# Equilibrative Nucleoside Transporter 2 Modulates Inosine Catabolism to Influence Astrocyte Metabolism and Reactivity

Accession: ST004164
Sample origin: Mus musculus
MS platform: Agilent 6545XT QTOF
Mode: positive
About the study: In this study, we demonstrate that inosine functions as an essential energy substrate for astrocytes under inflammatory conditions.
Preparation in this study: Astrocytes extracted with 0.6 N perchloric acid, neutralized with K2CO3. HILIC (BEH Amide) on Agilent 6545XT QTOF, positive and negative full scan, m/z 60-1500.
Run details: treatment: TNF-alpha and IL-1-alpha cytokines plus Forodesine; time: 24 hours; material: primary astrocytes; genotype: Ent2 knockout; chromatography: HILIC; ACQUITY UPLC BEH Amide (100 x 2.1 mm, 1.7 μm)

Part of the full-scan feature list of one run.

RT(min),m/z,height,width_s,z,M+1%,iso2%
13.90,169.133,2.9e2,2,-,-,-
13.91,356.855,3.0e2,9,-,-,-
13.91,96.081,2.6e2,6,-,-,-
13.92,198.196,2.6e2,4,-,-,-
13.93,214.179,3.4e2,4,-,-,-
13.94,124.076,4.6e2,6,-,-,-
13.94,162.899,4.0e2,6,-,-,-
13.94,139.092,2.9e2,2,-,-,-
13.94,265.003,2.8e2,10,-,-,-
13.94,449.358,2.4e2,6,-,-,-
13.95,157.086,3.5e2,4,-,-,-
13.96,123.116,3.3e2,6,-,-,-
13.99,100.083,4.3e2,3,-,-,-
13.99,425.362,2.6e2,5,-,-,-
14.01,118.122,3.2e2,5,-,-,-
14.03,91.054,3.3e2,7,-,-,-
14.04,155.070,3.0e2,4,-,-,-
14.05,83.050,2.6e2,6,-,-,-
14.07,198.196,3.1e2,12,-,-,-
14.08,110.096,4.1e2,17,-,-,-
14.08,78.956,2.8e2,7,-,-,-
14.09,74.096,7.5e2,36,-,-,-
14.09,141.091,3.0e2,13,-,-,-
14.09,93.070,2.8e2,8,-,-,-
14.11,129.102,8.4e2,28,-,-,-
14.11,139.051,3.5e2,11,-,-,-
14.14,153.091,3.8e2,6,-,-,-
14.14,139.095,3.1e2,27,-,-,-
14.16,82.065,3.3e2,7,-,-,-
14.17,421.328,3.4e2,5,-,-,-
14.19,222.113,3.8e2,73,-,-,-
14.19,184.920,3.1e2,7,-,-,-
14.19,98.072,3.0e2,4,-,-,-
14.19,91.054,2.8e2,4,-,-,-
14.21,118.122,2.9e2,7,-,-,-
14.24,109.064,3.9e2,6,-,-,-
14.24,391.284,3.1e2,5,-,-,-
14.28,142.122,2.9e2,4,-,-,-
14.30,77.038,2.8e2,5,-,-,-
14.31,485.430,2.7e2,2,-,-,-
14.36,104.107,1.1e3,38,-,-,-
14.36,274.910,3.5e2,15,-,-,-
14.36,388.804,2.6e2,7,-,-,-
14.37,125.071,3.9e2,14,-,-,-
14.37,222.113,3.3e2,2,-,-,-
14.37,245.198,3.0e2,4,-,-,-
14.38,104.993,3.2e2,5,-,-,-
14.41,263.146,3.2e2,4,-,-,-
14.48,123.055,2.7e2,3,-,-,-
14.49,241.002,3.0e2,5,-,-,-
14.49,184.180,3.0e2,26,-,-,-
14.51,101.060,4.3e2,41,-,-,-
14.52,149.024,4.1e2,80,-,-,-
14.54,82.065,3.1e2,5,-,-,-
14.54,322.831,2.6e2,4,-,-,-
14.55,217.104,3.4e2,3,-,-,-
14.55,77.038,2.8e2,3,-,-,-
14.56,388.803,2.6e2,4,-,-,-
14.58,139.094,4.2e2,2,-,-,-
14.60,146.926,4.3e2,59,-,-,-
14.62,122.096,3.5e2,14,-,-,-
14.65,195.123,2.5e2,8,-,-,-
14.65,98.072,2.5e2,3,-,-,-
14.68,96.080,2.8e2,7,-,-,-
14.69,125.071,4.7e2,65,-,-,-
14.69,104.071,2.5e2,4,-,-,-
14.70,139.051,3.0e2,2,-,-,-
14.72,119.088,2.8e2,5,-,-,-
14.73,421.328,4.2e2,28,-,-,-
14.74,109.064,3.0e2,6,-,-,-
14.76,78.956,3.5e2,5,-,-,-
14.76,388.803,3.4e2,5,-,-,-
14.76,393.285,3.2e2,29,-,-,-
14.78,181.123,2.7e2,5,-,-,-
14.79,117.110,4.0e2,31,-,-,-
14.79,142.035,3.5e2,10,-,-,-
14.79,91.054,3.3e2,13,-,-,-
14.79,263.145,3.6e2,28,-,-,-
14.79,180.979,2.4e2,4,-,-,-
14.80,274.910,4.2e2,72,-,-,-
14.80,183.102,2.5e2,5,-,-,-
14.81,217.104,2.6e2,10,-,-,-
14.82,195.123,3.0e2,12,-,-,-
14.82,184.920,2.5e2,7,-,-,-
14.83,195.138,2.7e2,3,-,-,-
14.86,93.070,3.2e2,7,-,-,-
14.86,251.981,2.6e2,7,-,-,-
14.87,118.122,2.9e2,5,-,-,-
14.89,104.071,4.2e2,17,-,-,-
14.90,153.138,3.8e2,8,-,-,-
14.92,241.002,4.1e2,80,-,-,-
14.92,78.956,2.9e2,4,-,-,-
14.93,77.038,4.0e2,8,-,-,-
14.93,119.087,2.8e2,5,-,-,-
14.94,393.285,3.5e2,5,-,-,-
14.94,225.132,2.8e2,13,-,-,-
14.94,391.284,2.5e2,4,-,-,-
14.95,140.002,3.0e2,7,-,-,-
14.96,153.091,2.8e2,4,-,-,-
14.97,388.803,2.6e2,8,-,-,-
14.98,91.054,3.8e2,21,-,-,-
15.00,101.008,3.2e2,3,-,-,-
15.00,125.025,3.1e2,4,-,-,-
15.00,139.094,3.1e2,5,-,-,-
15.01,115.076,4.4e2,56,-,-,-
15.01,399.346,3.7e2,48,-,-,-
15.01,142.122,3.2e2,9,-,-,-
15.03,393.285,2.6e2,2,-,-,-
15.06,96.080,2.8e2,6,-,-,-
15.07,123.055,2.9e2,7,-,-,-
15.08,184.180,3.3e2,8,-,-,-
15.08,123.117,2.9e2,4,-,-,-
15.10,142.035,3.7e2,9,-,-,-
15.10,82.065,3.1e2,3,-,-,-
15.13,153.091,2.5e2,3,-,-,-
15.14,263.146,3.6e2,11,-,-,-
15.14,78.956,3.3e2,3,-,-,-
15.14,421.328,2.7e2,14,-,-,-
15.17,393.286,3.0e2,10,-,-,-
15.18,104.071,3.0e2,3,-,-,-
15.20,98.072,3.4e2,29,-,-,-
15.22,139.095,3.5e2,12,-,-,-
15.22,77.038,3.3e2,12,-,-,-
15.23,140.002,3.5e2,12,-,-,-
15.24,118.122,3.4e2,17,-,-,-
15.24,109.101,3.4e2,23,-,-,-
15.25,125.025,3.1e2,7,-,-,-
15.25,122.096,3.1e2,5,-,-,-
15.25,388.802,2.9e2,8,-,-,-
15.27,143.018,3.5e2,17,-,-,-
15.27,183.102,3.5e2,3,-,-,-
15.27,123.055,3.1e2,6,-,-,-
15.28,101.060,4.1e2,8,-,-,-
15.28,195.138,2.5e2,2,-,-,-
15.31,153.091,3.8e2,16,-,-,-
15.33,288.289,3.8e2,29,-,-,-
15.34,101.008,3.9e2,33,-,-,-
15.34,96.080,3.5e2,4,-,-,-
15.34,140.002,3.3e2,2,-,-,-
15.35,109.065,3.8e2,4,-,-,-
15.36,399.346,3.2e2,16,-,-,-
15.37,122.097,3.2e2,3,-,-,-
15.37,91.054,2.8e2,14,-,-,-
15.38,184.180,2.7e2,3,-,-,-
15.40,393.286,3.0e2,6,-,-,-
15.40,263.146,2.8e2,7,-,-,-
15.42,142.035,2.8e2,3,-,-,-
15.43,82.065,3.3e2,16,-,-,-
15.43,125.025,2.8e2,10,-,-,-
15.43,183.102,3.1e2,3,-,-,-
15.43,217.104,2.9e2,4,-,-,-
15.44,104.071,3.2e2,10,-,-,-
15.46,93.070,3.8e2,23,-,-,-
15.46,153.138,3.6e2,50,-,-,-
15.46,399.346,3.4e2,9,-,-,-
15.47,122.096,3.0e2,5,-,-,-
15.54,180.979,3.6e2,20,-,-,-
15.54,139.095,3.5e2,14,-,-,-
15.55,55.054,2.9e2,4,-,-,-
15.55,391.284,2.9e2,6,-,-,-
15.56,117.110,3.7e2,30,-,-,-
15.56,184.181,3.0e2,4,-,-,-
15.58,118.122,2.7e2,5,-,-,-
15.59,195.122,2.9e2,4,-,-,-
15.60,82.065,2.9e2,5,-,-,-
15.62,124.076,4.5e2,7,-,-,-
15.62,143.019,3.1e2,3,-,-,-
15.63,288.289,4.2e2,13,-,-,-
15.63,109.101,3.5e2,14,-,-,-
15.63,119.088,3.0e2,7,-,-,-
15.65,91.054,3.5e2,3,-,-,-
15.66,115.076,3.9e2,8,-,-,-
15.68,139.051,2.9e2,13,-,-,-
15.68,122.097,2.5e2,2,-,-,-
15.70,78.956,3.9e2,4,-,-,-
15.72,137.097,4.0e2,5,-,-,-
15.73,288.289,3.1e2,5,-,-,-
15.73,195.122,3.0e2,9,-,-,-
15.74,142.035,2.8e2,5,-,-,-
15.75,98.073,3.4e2,8,-,-,-
15.75,195.137,3.2e2,4,-,-,-
15.76,184.180,3.0e2,3,-,-,-
15.77,79.054,3.4e2,6,-,-,-
15.81,139.095,2.5e2,4,-,-,-
15.82,139.051,3.4e2,2,-,-,-
15.83,78.956,3.3e2,3,-,-,-
15.86,274.910,4.0e2,13,-,-,-
15.87,122.096,3.0e2,7,-,-,-
15.88,169.086,4.0e2,80,-,-,-
15.89,153.091,2.7e2,11,-,-,-
15.92,96.080,3.4e2,5,-,-,-
15.92,78.956,3.1e2,3,-,-,-
15.93,139.094,3.4e2,4,-,-,-
15.93,393.286,2.9e2,5,-,-,-
15.96,142.035,3.4e2,7,-,-,-
